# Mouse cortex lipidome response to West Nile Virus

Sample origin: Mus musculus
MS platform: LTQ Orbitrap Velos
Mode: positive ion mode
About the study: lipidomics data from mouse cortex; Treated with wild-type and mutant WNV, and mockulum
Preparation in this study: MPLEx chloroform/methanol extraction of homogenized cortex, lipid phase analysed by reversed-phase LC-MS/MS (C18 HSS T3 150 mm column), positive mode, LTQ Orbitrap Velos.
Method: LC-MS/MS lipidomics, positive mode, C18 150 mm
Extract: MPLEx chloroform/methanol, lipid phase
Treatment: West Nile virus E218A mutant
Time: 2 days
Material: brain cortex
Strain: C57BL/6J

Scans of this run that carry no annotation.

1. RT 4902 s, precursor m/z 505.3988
strong (>30%): 487.4996 496.8024 488.4156
medium (5-30%): 445.3091 447.2804 417.2849 469.3166 459.7034 446.1264 403.2820 477.4301 423.1279 421.0149 463.4869 385.2684 269.1525 462.6906 443.4665 461.8115 213.1483 460.8451 449.3770 265.0208 199.0350 283.3257
weak (<5%): 209.0703 285.1364 363.0076 415.2632 455.3818 471.3042 375.3492 221.1726 235.1967 367.1311 412.7299

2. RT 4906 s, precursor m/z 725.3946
strong (>30%): 627.5359 681.4911
medium (5-30%): 707.6006 682.5682 626.5961 364.3374 351.3917 605.6669 708.4784 601.6188 665.4380 706.5918 666.6090 386.3297 600.6381
weak (<5%): 365.2905 412.3242 361.3483 642.4542 507.4704 561.5467 703.8969 591.6727 643.2521 608.4071 333.3937 459.2856 592.4668 465.1992 496.7581 362.4193 325.3478 640.5306 662.1731 575.4481 163.9582

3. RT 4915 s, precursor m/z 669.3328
strong (>30%): 311.2224 610.9589 652.2702 283.2400 651.5132 650.8477 550.9706 295.3433 499.1776 609.6926
medium (5-30%): 339.9051 284.2172 608.7281 566.9639 352.0899 571.6260 570.4880 529.6647 637.3890 581.4839 313.3446 537.3122 379.3825 381.2931 582.1442 405.2467 578.4473 661.0265 666.7953 478.4228 623.4838 343.3704 614.7672 587.4490 423.4442 595.3059

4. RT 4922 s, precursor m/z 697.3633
strong (>30%): 599.4364
medium (5-30%): 311.2343 577.6105 323.3187 679.5123 680.3788 637.0513 573.4695
weak (<5%): 609.3956 678.7225 638.3936 560.4295 339.9706 565.4586 639.4344 653.4857 493.5165 345.2027 510.4985 295.1595 626.0419 641.3631 579.5479 604.9321 284.8943 455.4142 612.2520 386.2592 597.3596 600.3876 557.4655 551.6851 537.2911 353.3415 548.3452 451.3187

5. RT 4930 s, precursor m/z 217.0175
strong (>30%): 199.0414 173.0505 155.0407 157.1040
medium (5-30%): 147.1445 159.1488 175.1939 158.1002 114.0324 131.0625
weak (<5%): 189.1987 85.1003 143.1632 180.9018 198.0321 125.1091

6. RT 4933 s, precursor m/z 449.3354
strong (>30%): 417.7057 150.0269 232.2369 286.7571 121.9065 271.2256 328.3547 436.2556 272.3433

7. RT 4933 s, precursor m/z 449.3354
strong (>30%): 431.3239 389.1987 291.1969 391.2711 432.2708
medium (5-30%): 141.0491 290.1926 235.2933 413.3314 361.4027 99.1362 403.3096 375.4340 142.0738 405.4037 309.2882 393.2608 390.1736 440.8304 387.3405 408.3335 221.1214 281.0066 143.1889 408.9959 419.4336 325.3588 155.0456 308.2179 363.9193 265.2528 253.1485 333.2396 123.1143 336.2584 355.6969

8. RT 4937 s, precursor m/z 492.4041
strong (>30%): 447.2926 474.3271
medium (5-30%): 475.2669 432.3876 270.2430 446.4229 434.2816 407.1698 450.4839 448.3744 454.2662 430.4544
weak (<5%): 212.1892 457.5007 289.1059 433.1620 428.4846 240.0926 404.3095 281.2541 434.9075 357.2651 286.1619 237.1408 401.2379 335.3771 305.2861 308.2230 402.2163 327.9801 418.4715 325.2756 408.4195 405.1352 332.1466 351.2813

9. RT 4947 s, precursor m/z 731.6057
strong (>30%): 183.9860 731.5992 713.5067
medium (5-30%): 671.7148 392.4126 633.6244 643.5547 714.7231 670.9558 393.2777 673.3108
weak (<5%): 646.2061 575.5254 601.3295 669.7081 538.1765 729.0864 672.4607 689.2410 667.7714 721.9948 453.3691 421.2011 649.4304 657.6276 605.3850 569.0758 364.1904 339.3365 693.5316 571.5232 387.1400 599.4716 687.6694 543.4757 363.3486

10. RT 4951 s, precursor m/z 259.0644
strong (>30%): 241.1883 217.0945 213.1508 242.1195 199.1643
medium (5-30%): 161.1491 212.1668 175.0916 240.2041 125.0923 177.1779 157.0699 185.0675 141.0867 133.0662 227.1624 198.0984 149.1758 230.1777 200.0088 195.1155 171.1679 201.0127 216.0082 225.2270 146.9713 143.0542 172.0533 175.8102 159.0718 135.1802 156.1786
weak (<5%): 163.1326 173.9778 172.9203 131.1121

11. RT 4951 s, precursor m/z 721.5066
strong (>30%): 184.0731
medium (5-30%): 185.0769 361.7299 240.7678
weak (<5%): 451.8094 355.2677 319.8721 111.9683 341.6722 243.2867 149.0593

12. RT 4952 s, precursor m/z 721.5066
strong (>30%): 703.6996 580.6559 623.5677 702.9907 184.1064 706.3306 465.5538 636.0626 676.6670 689.5129 639.3276 661.4720 533.4490 547.5499 475.4457
medium (5-30%): 704.4799 534.4575 663.2615 468.8774 597.4570 513.4318 633.5037 699.8208 539.3367 659.6613 551.1368 617.4016 418.3261 712.9407 464.3064 255.1132 337.2652 381.4551 683.4659 505.3854 665.5391
